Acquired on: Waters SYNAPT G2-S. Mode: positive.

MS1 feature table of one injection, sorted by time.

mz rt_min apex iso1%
360.959 7.04 2.6e2 -
70.057 7.04 2.3e2 -
158.990 7.04 2.0e2 -
98.088 7.04 1.9e2 -
652.424 7.04 1.8e2 -
413.271 7.04 1.6e2 -
1058.341 7.08 3.1e2 -
836.255 7.08 3.0e2 -
1131.359 7.08 2.3e2 -
363.311 7.08 2.2e2 -
537.171 7.08 2.0e2 -
415.255 7.08 1.8e2 -
312.360 7.11 1.8e2 -
347.314 7.14 2.5e2 -
200.984 7.14 2.2e2 -
179.111 7.14 1.8e2 -
176.868 7.14 1.4e2 -
165.096 7.19 3.5e2 -
188.190 7.19 2.1e2 -
911.285 7.19 1.8e2 -
150.106 7.23 3.6e2 -
231.245 7.23 2.5e2 -
818.384 7.23 2.5e2 -
168.140 7.23 2.3e2 -
501.291 7.23 2.1e2 -
333.065 7.23 1.4e2 -
83.077 7.26 3.5e2 -
89.099 7.26 3.4e2 -
260.241 7.26 2.4e2 -
356.070 7.26 2.2e2 -
281.095 7.26 1.9e2 -
773.261 7.26 1.9e2 -
151.080 7.29 2.2e2 -
103.948 7.29 2.2e2 -
722.528 7.32 3.0e2 -
331.209 7.32 2.9e2 -
693.202 7.32 2.6e2 -
440.214 7.32 2.4e2 -
73.076 7.32 2.3e2 -
274.255 7.32 1.6e2 -
360.291 7.32 1.5e2 -
393.212 7.36 2.9e2 -
437.241 7.36 2.7e2 -
403.418 7.36 1.9e2 -
394.444 7.41 2.8e2 -
281.250 7.41 2.8e2 -
100.087 7.41 2.0e2 -
242.231 7.44 2.5e2 -
200.982 7.44 2.4e2 -
102.084 7.44 2.3e2 -
228.210 7.44 2.0e2 -
617.061 7.44 1.9e2 -
652.431 7.44 1.8e2 -
476.309 7.48 2.6e2 -
543.580 7.48 2.5e2 -
181.101 7.48 2.4e2 -
177.105 7.48 2.4e2 -
818.388 7.48 2.2e2 -
874.299 7.48 2.2e2 -
110.088 7.51 2.8e2 -
125.018 7.51 2.0e2 -
612.197 7.54 3.5e2 -
300.287 7.54 2.9e2 -
528.522 7.57 3.3e2 -
542.576 7.57 2.4e2 -
721.524 7.57 2.3e2 -
345.233 7.57 2.2e2 -
447.298 7.57 1.8e2 -
281.096 7.57 1.5e2 -
124.079 7.63 2.7e2 -
166.080 7.63 2.0e2 -
151.079 7.63 1.5e2 -
246.232 7.66 3.5e2 -
112.888 7.66 2.2e2 -
227.196 7.66 1.3e2 -
225.155 7.69 3.0e2 -
270.313 7.69 1.9e2 -
584.374 7.69 1.7e2 -
873.295 7.73 3.1e2 -
947.320 7.73 3.1e2 89
363.311 7.76 2.2e2 -
611.191 7.81 2.8e2 -
319.136 7.81 2.3e2 -
169.126 7.81 1.4e2 -
281.248 7.85 3.2e2 -
874.295 7.85 3.2e2 -
721.527 7.85 2.1e2 -
696.455 7.85 1.4e2 -
388.253 7.85 1.3e2 -
269.231 7.88 2.3e2 -
271.199 7.91 3.3e2 -
497.244 7.91 1.7e2 -
273.164 7.94 1.5e2 -
453.216 7.98 2.6e2 -
389.253 7.98 2.4e2 -
125.018 7.98 2.2e2 -
292.248 7.98 1.8e2 -
262.978 8.03 2.9e2 -
345.230 8.03 2.2e2 -
629.328 8.03 1.6e2 -
1129.362 8.03 1.6e2 -
874.299 8.06 2.2e2 -
523.313 8.06 1.6e2 -
144.921 8.10 2.8e2 -
569.323 8.10 2.3e2 -
332.915 8.10 1.7e2 -
348.322 8.13 3.1e2 -
1131.356 8.13 2.1e2 -
210.180 8.16 2.5e2 -
208.127 8.16 2.3e2 -
180.097 8.16 2.1e2 -
181.102 8.16 1.9e2 -
246.235 8.16 1.9e2 -
488.517 8.19 3.4e2 -
985.309 8.19 3.1e2 -
93.037 8.19 2.7e2 -
562.356 8.19 2.2e2 -
1058.333 8.28 3.4e2 -
260.240 8.28 3.2e2 -
286.308 8.28 2.5e2 -
525.301 8.28 2.2e2 -
503.115 8.28 2.1e2 -
608.397 8.31 2.9e2 -
273.165 8.31 2.0e2 -
738.257 8.35 3.6e2 -
1128.361 8.35 3.3e2 -
564.369 8.35 2.9e2 -
98.088 8.35 2.9e2 -
307.043 8.35 2.8e2 -
201.154 8.35 2.7e2 -
240.217 8.35 2.5e2 -
165.096 8.35 2.3e2 -
177.106 8.38 2.3e2 -
270.100 8.41 3.1e2 -
415.256 8.41 2.6e2 -
124.079 8.47 3.3e2 -
236.145 8.47 2.5e2 -
149.018 8.50 3.6e2 -
288.249 8.50 2.8e2 -
344.250 8.50 2.1e2 -
1131.360 8.50 2.1e2 -
648.394 8.50 1.8e2 -
768.271 8.53 3.3e2 -
70.057 8.56 3.5e2 -
795.501 8.56 2.8e2 -
652.425 8.56 2.3e2 -
368.424 8.56 2.3e2 -
819.391 8.56 2.3e2 -
604.367 8.56 1.8e2 -
358.217 8.60 3.1e2 -
270.311 8.60 3.1e2 -
269.302 8.60 2.4e2 -
608.400 8.60 2.1e2 -
540.340 8.68 2.8e2 -
562.351 8.68 2.5e2 -
613.195 8.68 1.5e2 -
688.214 8.72 3.1e2 -
288.252 8.72 2.6e2 -
314.340 8.72 2.4e2 -
151.090 8.72 2.0e2 -
177.106 8.75 3.5e2 -
333.009 8.75 3.1e2 -
985.307 8.75 2.8e2 -
154.116 8.75 2.5e2 -
590.439 8.75 2.5e2 -
179.111 8.75 2.3e2 -
837.275 8.75 2.1e2 -
211.139 8.78 3.6e2 -
110.088 8.78 3.0e2 -
430.091 8.78 2.9e2 -
200.122 8.78 2.3e2 -
613.370 8.82 3.5e2 -
234.145 8.82 2.4e2 -
374.375 8.82 2.1e2 -
351.176 8.82 1.8e2 -
584.370 8.87 3.6e2 -
127.116 8.87 3.3e2 -
415.261 8.87 3.0e2 -
210.180 8.90 3.1e2 -
388.255 8.90 3.0e2 -
110.064 8.90 2.1e2 -
211.137 8.94 2.8e2 -
562.353 8.97 3.4e2 -
648.395 8.97 3.3e2 -
348.323 8.97 3.2e2 -
985.316 8.97 2.1e2 -
560.340 8.97 2.1e2 -
243.212 8.97 2.0e2 -
666.409 8.97 1.9e2 -
503.115 9.00 2.6e2 -
255.131 9.03 3.5e2 -
399.253 9.03 3.1e2 -
516.553 9.03 2.9e2 -
1130.365 9.03 2.7e2 -
225.154 9.03 2.6e2 -
428.288 9.03 1.6e2 -
509.811 9.09 3.1e2 -
259.279 9.19 3.3e2 -
170.123 9.19 3.1e2 -
437.238 9.19 2.1e2 -
